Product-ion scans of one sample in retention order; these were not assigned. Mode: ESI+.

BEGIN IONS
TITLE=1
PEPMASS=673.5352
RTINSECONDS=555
638.616 100
358.338 10
639.605 4
640.627 3
656.640 3
END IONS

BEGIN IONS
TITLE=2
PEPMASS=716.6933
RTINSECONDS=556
716.694 100
59.063 15
699.582 2
699.621 2
609.250 1
639.627 1
326.377 1
601.536 1
606.562 1
339.299 1
END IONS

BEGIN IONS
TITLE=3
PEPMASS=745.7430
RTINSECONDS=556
467.539 100
466.536 52
745.748 18
604.536 10
355.419 9
354.408 8
88.112 5
630.554 4
641.633 3
727.625 2
END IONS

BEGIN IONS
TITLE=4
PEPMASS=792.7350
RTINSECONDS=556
792.732 100
607.556 12
651.536 6
734.569 5
732.572 5
775.576 3
756.603 3
605.563 3
466.539 2
184.073 2
775.746 2
264.268 2
337.255 2
607.403 1
END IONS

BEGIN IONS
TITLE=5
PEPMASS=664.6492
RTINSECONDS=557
664.649 100
608.394 18
552.333 11
496.272 11
495.268 5
549.494 4
440.207 4
551.331 2
646.644 2
629.542 2
439.202 2
607.404 1
607.379 1
426.359 1
END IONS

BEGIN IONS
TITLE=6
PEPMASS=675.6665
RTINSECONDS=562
640.629 100
360.353 16
675.667 12
658.642 3
END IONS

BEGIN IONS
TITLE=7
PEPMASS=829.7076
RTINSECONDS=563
829.697 100
811.684 12
649.633 4
812.636 4
184.073 3
688.628 3
631.633 3
59.062 2
769.546 1
769.499 1
264.268 1
667.635 1
551.578 1
742.455 1
END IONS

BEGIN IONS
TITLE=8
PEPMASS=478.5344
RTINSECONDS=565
478.536 100
88.113 81
END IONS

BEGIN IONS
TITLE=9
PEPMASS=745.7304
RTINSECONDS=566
745.730 100
604.535 32
355.410 22
354.407 14
630.565 10
467.529 10
728.659 8
687.679 8
184.076 7
606.648 7
466.537 6
606.664 6
354.423 5
59.063 5
END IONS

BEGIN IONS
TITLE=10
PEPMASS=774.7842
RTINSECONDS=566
774.784 100
687.680 42
339.289 36
383.444 36
184.072 34
382.443 27
338.342 25
384.444 18
633.586 13
88.114 13
757.715 10
589.550 9
603.528 8
426.469 6
END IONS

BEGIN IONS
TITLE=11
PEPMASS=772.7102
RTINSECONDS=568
382.440 100
772.705 12
494.530 7
494.567 5
184.073 4
480.543 4
578.643 3
631.560 3
574.577 3
381.241 3
755.631 3
382.228 2
END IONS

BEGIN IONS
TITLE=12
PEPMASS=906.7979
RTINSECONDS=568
633.505 100
577.524 95
607.488 66
575.498 28
607.517 19
889.780 19
847.649 14
819.760 12
603.540 12
609.500 9
846.557 9
480.544 9
871.790 8
605.473 7
END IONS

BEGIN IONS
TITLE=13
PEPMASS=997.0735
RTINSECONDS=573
997.073 100
978.858 98
480.549 66
481.554 59
603.537 9
264.268 4
265.275 3
427.305 3
577.578 2
578.560 2
END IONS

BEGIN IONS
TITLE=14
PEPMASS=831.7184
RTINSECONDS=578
831.713 100
690.648 24
441.487 5
59.062 5
440.484 4
730.635 4
480.556 2
689.640 2
184.071 2
749.634 1
339.284 1
814.670 1
716.665 1
744.563 1
END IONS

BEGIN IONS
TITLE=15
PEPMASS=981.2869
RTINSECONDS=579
981.277 100
964.731 13
429.091 5
281.049 5
430.086 4
923.723 4
355.072 3
503.108 3
504.108 3
356.080 2
221.082 2
923.765 2
964.229 2
342.014 2
END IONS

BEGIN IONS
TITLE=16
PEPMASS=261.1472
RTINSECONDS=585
98.976 100
160.002 78
141.006 63
158.992 56
201.070 49
159.035 45
242.939 41
200.065 38
160.031 34
200.941 25
98.983 18
242.921 14
99.981 9
END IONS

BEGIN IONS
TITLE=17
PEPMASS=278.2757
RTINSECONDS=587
149.022 100
158.012 24
205.085 16
98.976 12
121.027 3
218.070 2
243.135 2
END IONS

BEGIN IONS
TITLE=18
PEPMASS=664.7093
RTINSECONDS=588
664.711 100
606.654 68
608.396 32
496.269 20
552.338 19
646.615 13
495.268 13
284.293 8
647.669 8
629.666 7
551.328 7
440.211 5
629.527 4
439.206 3
END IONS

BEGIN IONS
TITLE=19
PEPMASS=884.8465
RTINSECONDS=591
494.569 100
884.838 56
824.696 19
606.692 16
826.701 9
867.718 8
537.481 7
824.652 6
849.732 5
184.070 4
866.840 4
799.679 4
467.365 3
606.654 3
END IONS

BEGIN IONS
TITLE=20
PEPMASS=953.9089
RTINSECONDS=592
953.914 100
848.798 54
797.635 7
792.741 7
907.733 5
795.613 4
766.606 4
853.650 3
753.626 2
846.536 2
808.659 2
682.501 2
795.643 1
767.647 1
END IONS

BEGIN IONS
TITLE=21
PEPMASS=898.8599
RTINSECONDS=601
508.582 100
601.512 14
600.507 12
881.756 11
599.500 7
603.524 4
598.491 4
602.525 3
END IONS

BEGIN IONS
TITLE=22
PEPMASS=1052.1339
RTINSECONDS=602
508.582 100
1052.134 96
1033.922 79
633.639 9
632.631 5
264.266 5
625.631 4
651.654 4
184.071 3
615.629 3
607.617 3
624.634 2
END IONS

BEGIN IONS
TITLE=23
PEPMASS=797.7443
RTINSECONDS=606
797.733 100
523.465 17
524.471 14
551.495 11
552.497 11
525.479 9
526.483 7
522.461 7
550.495 5
553.511 3
554.510 3
617.601 3
521.457 2
497.441 2
END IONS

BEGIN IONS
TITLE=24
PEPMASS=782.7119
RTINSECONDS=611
509.458 100
523.474 89
537.487 88
551.506 21
602.601 14
184.071 13
648.693 11
264.273 10
495.451 9
723.490 9
599.510 6
211.204 5
723.531 4
565.523 3
END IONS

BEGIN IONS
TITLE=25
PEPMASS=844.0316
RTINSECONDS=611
184.072 100
573.478 78
825.711 78
825.851 62
659.623 37
573.536 35
534.598 33
659.578 28
565.630 17
575.503 9
END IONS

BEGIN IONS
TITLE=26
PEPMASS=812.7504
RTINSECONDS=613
534.598 100
632.620 5
794.695 5
650.639 2
627.532 2
264.268 2
END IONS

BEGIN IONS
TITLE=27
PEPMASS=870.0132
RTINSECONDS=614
522.595 100
685.612 69
851.796 60
203.182 38
571.476 35
184.071 26
853.741 26
793.663 25
599.477 22
549.464 21
852.754 17
792.744 17
88.113 16
686.596 15
END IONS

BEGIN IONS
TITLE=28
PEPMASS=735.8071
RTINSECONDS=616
648.701 100
735.801 48
184.072 12
88.113 6
718.754 4
340.355 3
340.371 3
END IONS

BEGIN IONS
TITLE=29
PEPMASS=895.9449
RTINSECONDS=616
827.714 100
551.497 60
88.114 44
712.629 40
594.848 34
592.839 33
607.845 31
608.864 28
593.835 27
591.837 26
860.683 25
878.753 24
836.617 21
623.506 21
END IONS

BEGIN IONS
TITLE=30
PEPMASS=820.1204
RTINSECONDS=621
537.621 100
536.623 53
549.483 41
536.599 38
547.469 29
575.512 27
523.465 19
521.455 19
549.510 16
536.647 16
718.793 15
184.078 6
537.647 3
END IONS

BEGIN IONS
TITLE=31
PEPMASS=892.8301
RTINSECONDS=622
892.820 100
88.113 10
857.705 4
827.654 3
536.615 2
875.744 2
576.506 2
59.062 1
827.690 1
577.529 1
575.367 1
575.388 1
550.501 1
857.739 1
END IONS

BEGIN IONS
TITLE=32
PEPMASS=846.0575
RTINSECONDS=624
661.613 100
536.611 94
184.074 63
573.486 42
660.615 41
575.520 30
575.481 29
549.500 26
827.841 19
601.525 16
547.468 13
575.504 12
537.603 11
549.474 10
END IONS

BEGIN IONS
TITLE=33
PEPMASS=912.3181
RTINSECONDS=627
912.320 100
608.863 27
609.869 24
607.857 24
610.874 18
611.881 14
612.885 8
613.892 3
606.849 2
905.755 1
909.406 1
END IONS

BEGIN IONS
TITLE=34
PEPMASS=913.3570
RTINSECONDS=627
609.868 100
608.862 85
610.874 83
611.881 54
612.887 36
613.892 15
607.852 8
END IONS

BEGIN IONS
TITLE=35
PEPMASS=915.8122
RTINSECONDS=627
611.881 100
612.887 79
915.818 68
610.875 39
613.893 31
609.870 4
59.062 4
614.896 3
END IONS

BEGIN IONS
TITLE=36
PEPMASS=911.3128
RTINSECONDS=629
911.310 100
608.861 15
607.859 15
606.849 14
609.869 11
610.872 9
611.876 7
612.886 3
853.728 1
613.894 1
908.419 1
829.772 1
832.546 1
613.877 1
END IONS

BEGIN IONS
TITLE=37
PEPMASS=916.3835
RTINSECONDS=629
611.881 100
612.887 90
613.892 38
610.875 11
614.895 4
END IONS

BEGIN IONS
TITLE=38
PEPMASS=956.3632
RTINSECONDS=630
956.366 100
614.477 7
59.063 6
953.706 5
672.500 4
953.775 4
939.822 3
613.479 3
END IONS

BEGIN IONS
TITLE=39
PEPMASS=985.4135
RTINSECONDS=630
88.112 100
925.291 40
102.125 30
932.683 24
184.078 24
925.661 24
919.304 24
577.504 19
869.693 17
184.068 17
855.738 17
884.786 12
89.068 7
86.073 7
END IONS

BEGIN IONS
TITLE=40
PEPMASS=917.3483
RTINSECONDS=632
917.349 100
612.887 61
613.894 35
611.879 5
614.896 3
59.063 1
END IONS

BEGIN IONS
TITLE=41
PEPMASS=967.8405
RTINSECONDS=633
882.761 100
967.832 51
576.634 4
909.787 4
907.689 3
907.751 2
881.772 2
END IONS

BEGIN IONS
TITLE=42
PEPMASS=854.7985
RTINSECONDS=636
854.800 100
580.537 21
581.534 14
579.529 12
553.510 7
554.518 7
578.525 6
552.503 6
555.517 4
550.483 2
551.504 1
576.641 1
583.547 1
582.541 1
END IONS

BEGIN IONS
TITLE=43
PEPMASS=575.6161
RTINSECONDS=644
280.164 100
149.026 92
279.159 85
205.090 43
557.596 31
150.024 28
206.089 22
97.103 17
280.181 17
279.172 17
557.623 14
263.273 13
265.250 10
57.077 9
END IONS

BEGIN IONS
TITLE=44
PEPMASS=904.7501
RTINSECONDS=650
605.549 100
603.534 74
631.567 26
577.519 22
575.505 9
607.564 9
887.809 7
633.581 6
265.251 3
901.940 2
END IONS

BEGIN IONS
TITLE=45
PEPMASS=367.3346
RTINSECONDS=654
88.113 100
367.337 41
89.116 32
322.307 2
END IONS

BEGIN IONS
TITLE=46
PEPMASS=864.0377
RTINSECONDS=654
564.542 100
590.561 77
563.542 52
589.556 33
846.801 24
592.569 11
591.671 10
578.521 10
577.521 8
591.579 8
604.545 8
618.586 4
578.548 3
579.513 3
END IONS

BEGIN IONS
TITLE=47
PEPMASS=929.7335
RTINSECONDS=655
929.736 100
871.769 52
601.519 2
871.696 1
END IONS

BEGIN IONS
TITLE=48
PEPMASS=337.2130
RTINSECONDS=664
59.063 100
337.217 81
254.157 4
279.100 3
186.999 2
END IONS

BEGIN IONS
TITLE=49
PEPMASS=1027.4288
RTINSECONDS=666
1027.431 100
634.936 100
760.020 16
633.930 12
635.942 11
759.000 2
902.360 2
632.938 2
END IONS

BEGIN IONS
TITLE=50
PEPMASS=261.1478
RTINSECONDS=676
242.979 100
98.975 84
159.030 45
141.007 35
201.086 25
99.981 24
159.002 11
159.995 7
140.005 7
END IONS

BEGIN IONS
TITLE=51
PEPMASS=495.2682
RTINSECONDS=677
413.266 100
495.273 19
477.235 13
END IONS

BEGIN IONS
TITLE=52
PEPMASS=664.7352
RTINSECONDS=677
664.735 100
608.396 18
629.537 13
496.268 12
552.323 11
607.408 5
552.351 5
495.261 5
549.496 4
618.673 4
647.539 4
440.200 3
383.145 3
439.203 3
END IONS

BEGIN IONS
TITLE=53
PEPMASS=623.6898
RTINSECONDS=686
300.326 100
301.329 82
END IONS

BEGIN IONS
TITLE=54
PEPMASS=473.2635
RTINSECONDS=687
473.268 100
413.264 25
59.062 15
361.196 11
413.292 8
456.394 6
414.262 6
226.995 5
455.330 3
197.079 3
412.932 3
102.137 3
88.112 1
END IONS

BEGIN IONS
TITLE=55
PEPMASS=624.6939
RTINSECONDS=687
624.696 100
301.327 63
300.325 30
302.332 20
607.379 1
340.379 1
END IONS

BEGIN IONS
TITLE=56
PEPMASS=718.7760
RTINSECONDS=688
718.782 100
603.531 19
577.521 14
184.073 2
282.315 2
296.337 1
700.787 1
622.705 1
300.325 1
701.524 1
341.299 1
700.809 1
658.821 1
700.754 1
END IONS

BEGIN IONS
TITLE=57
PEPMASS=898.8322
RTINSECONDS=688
620.703 100
898.820 45
713.642 4
184.072 2
END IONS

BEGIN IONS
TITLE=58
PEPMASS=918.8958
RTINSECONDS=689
918.894 100
619.598 80
831.582 56
621.615 32
645.623 17
901.866 16
613.895 16
593.587 15
589.558 14
614.916 12
645.598 11
901.920 11
591.567 9
900.762 9
END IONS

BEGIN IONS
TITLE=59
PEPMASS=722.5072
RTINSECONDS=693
722.507 100
705.497 4
607.563 2
291.228 2
59.062 2
177.109 2
705.447 2
89.065 1
705.478 1
END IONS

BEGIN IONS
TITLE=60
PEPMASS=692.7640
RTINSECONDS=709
692.765 100
414.270 37
577.520 26
413.267 24
301.142 12
302.145 7
282.316 3
244.264 3
328.355 2
286.309 1
648.741 1
310.345 1
272.295 1
675.496 1
END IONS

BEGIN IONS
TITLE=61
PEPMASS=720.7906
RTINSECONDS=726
720.797 100
605.553 16
272.294 11
579.534 2
356.391 2
338.380 2
340.391 2
300.325 1
184.071 1
END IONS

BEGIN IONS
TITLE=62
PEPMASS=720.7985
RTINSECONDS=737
720.796 100
272.295 19
605.551 12
300.326 10
356.388 2
579.533 2
340.393 2
338.379 1
314.342 1
310.347 1
END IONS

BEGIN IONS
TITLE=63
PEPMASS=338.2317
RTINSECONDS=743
338.227 100
59.063 74
60.083 26
60.065 15
279.162 10
321.324 9
149.024 8
278.942 4
256.263 3
280.096 3
321.233 3
205.085 2
226.994 2
237.128 2
END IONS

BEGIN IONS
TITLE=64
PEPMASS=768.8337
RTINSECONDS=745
768.832 100
627.528 14
709.519 3
579.533 3
523.473 2
495.450 2
341.303 1
653.528 1
495.426 1
551.514 1
664.712 1
751.513 1
586.839 1
END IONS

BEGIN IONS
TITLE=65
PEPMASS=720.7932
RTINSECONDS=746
720.796 100
356.389 55
605.551 19
300.327 5
579.531 3
314.341 2
272.294 2
340.392 2
338.378 2
398.437 1
328.358 1
END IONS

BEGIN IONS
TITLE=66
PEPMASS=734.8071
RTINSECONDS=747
734.810 100
328.357 20
184.072 11
300.326 6
412.451 4
282.314 3
370.406 3
286.313 2
454.495 2
496.550 2
538.593 1
580.644 1
732.453 1
272.296 1
END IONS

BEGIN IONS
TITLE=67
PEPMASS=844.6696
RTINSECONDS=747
844.679 100
659.601 24
184.073 9
573.470 1
786.613 1
784.835 1
END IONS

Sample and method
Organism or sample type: Mus musculus
Treatment: control diet
Strain: C57BL/6
Time: 24 weeks of age
Material: dorsal root ganglia
Title: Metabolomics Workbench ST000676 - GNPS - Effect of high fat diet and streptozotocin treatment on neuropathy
